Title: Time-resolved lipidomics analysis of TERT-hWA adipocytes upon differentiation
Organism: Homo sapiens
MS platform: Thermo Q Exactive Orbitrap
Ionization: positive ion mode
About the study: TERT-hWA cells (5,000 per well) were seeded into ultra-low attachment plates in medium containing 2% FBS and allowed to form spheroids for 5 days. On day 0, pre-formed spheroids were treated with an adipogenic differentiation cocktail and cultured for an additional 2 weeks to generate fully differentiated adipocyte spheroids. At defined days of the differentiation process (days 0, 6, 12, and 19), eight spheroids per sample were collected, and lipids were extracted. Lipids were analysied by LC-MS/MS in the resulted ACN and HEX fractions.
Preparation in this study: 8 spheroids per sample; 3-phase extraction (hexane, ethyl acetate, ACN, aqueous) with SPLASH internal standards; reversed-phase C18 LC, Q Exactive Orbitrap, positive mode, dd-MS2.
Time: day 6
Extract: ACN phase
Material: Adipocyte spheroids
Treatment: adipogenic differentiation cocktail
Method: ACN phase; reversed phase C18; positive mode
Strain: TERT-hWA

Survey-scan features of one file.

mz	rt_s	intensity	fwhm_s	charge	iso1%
552.4841	402	7.3e4	18	-	-
582.8629	402	2.8e4	18	-	-
766.7787	405	4.4e4	299	-	-
283.1755	405	2.5e4	24	-	-
564.8145	407	3.1e4	190	-	-
635.8799	407	2.8e4	29	-	-
844.7942	407	2.8e4	24	-	-
562.8176	410	7.7e4	390	-	-
299.2584	410	3.3e4	29	-	-
339.1418	410	3.2e4	75	-	-
400.2332	410	2.6e4	29	-	-
489.8763	410	2.4e4	11	-	-
471.2878	413	1.4e5	35	1	34
508.4578	413	6.3e4	27	-	-
708.8207	413	5.8e4	387	-	-
375.0667	413	3.9e4	401	-	-
336.2020	413	3.1e4	72	-	-
798.5639	413	2.9e4	27	-	-
399.3474	413	2.9e4	35	-	-
323.1467	413	2.9e4	59	-	-
631.8089	413	2.5e4	11	-	-
360.3239	415	1.2e5	11	-	-
800.5801	415	2.9e4	21	-	-
283.2261	418	3.1e4	45	-	-
322.2953	418	2.8e4	27	-	-
330.1703	421	3.0e4	77	-	-
326.2540	421	2.9e4	104	-	-
480.1583	421	2.7e4	24	-	-
516.4267	423	1.3e5	32	1	32
504.8590	423	1.3e5	409	-	-
493.3506	423	1.2e5	32	1	28
326.3420	423	1.0e5	56	-	-
464.4313	423	7.4e4	35	-	-
509.3253	423	4.6e4	24	-	-
282.8350	423	3.5e4	80	-	-
294.2642	423	3.0e4	40	-	-
436.4002	423	3.0e4	29	-	-
563.8221	423	2.7e4	32	-	-
318.2278	426	6.0e4	841	-	-
408.2602	426	3.5e4	13	-	-
308.2071	426	3.3e4	64	-	-
358.3319	426	2.9e4	43	-	-
340.2120	426	2.9e4	53	-	-
630.8049	429	6.1e4	385	-	-
348.2384	429	4.0e4	189	-	-
332.2433	429	3.7e4	141	-	-
393.2877	429	3.7e4	45	-	-
490.3891	429	3.6e4	13	-	-
404.2647	429	3.6e4	69	-	-
294.1917	429	3.3e4	43	-	-
759.5027	429	3.2e4	24	-	-
344.2070	429	3.0e4	88	-	-
309.2837	429	2.9e4	67	-	-
580.2287	431	1.5e5	27	1	48
371.1013	431	4.9e4	27	-	-
292.2121	431	3.4e4	72	-	-
710.4906	434	1.2e5	8	-	-
1187.6812	434	6.0e4	11	-	-
273.1388	434	3.9e4	186	-	-
330.2280	434	3.0e4	27	-	-
1138.7577	437	9.7e4	11	1	74
376.0602	437	9.4e4	974	-	-
420.4053	437	9.1e4	40	-	-
1143.7112	437	7.6e4	11	-	-
673.5286	437	5.8e4	19	-	-
320.2435	437	3.0e4	19	-	-
280.2483	437	2.9e4	30	-	-
486.7978	437	2.8e4	53	-	-
448.4001	439	5.3e4	40	-	-
366.2640	439	2.9e4	77	-	-
640.8341	442	7.1e4	420	-	-
676.4915	442	6.9e4	24	-	-
327.3817	442	3.6e4	61	-	-
420.2601	442	3.5e4	189	-	-
802.5954	442	3.0e4	19	-	-
390.2490	445	4.0e4	426	-	-
620.7764	445	3.5e4	77	-	-
272.9449	445	3.1e4	51	-	-
408.3320	445	2.5e4	27	-	-
534.3951	447	1.0e5	11	-	-
510.3561	447	8.6e4	24	1	32
774.5646	447	4.2e4	93	-	-
447.3150	447	3.8e4	29	-	-
469.2947	447	3.3e4	13	-	-
492.3679	447	2.9e4	27	-	-
322.2954	447	2.9e4	56	-	-
548.4682	450	1.2e5	42	1	42
859.6066	450	1.1e5	40	1	64
534.4526	450	8.7e4	42	1	32
800.5806	450	6.0e4	40	-	-
376.3788	450	5.3e4	45	-	-
340.2120	450	3.2e4	32	-	-
374.8394	450	3.0e4	53	-	-
365.3458	450	2.7e4	27	-	-
520.4369	453	8.5e4	48	-	-
552.7887	453	4.5e4	395	-	-
447.3797	453	3.3e4	29	-	-
368.8718	453	3.2e4	56	-	-
571.3788	455	4.9e4	11	-	-
762.8207	455	4.2e4	176	-	-
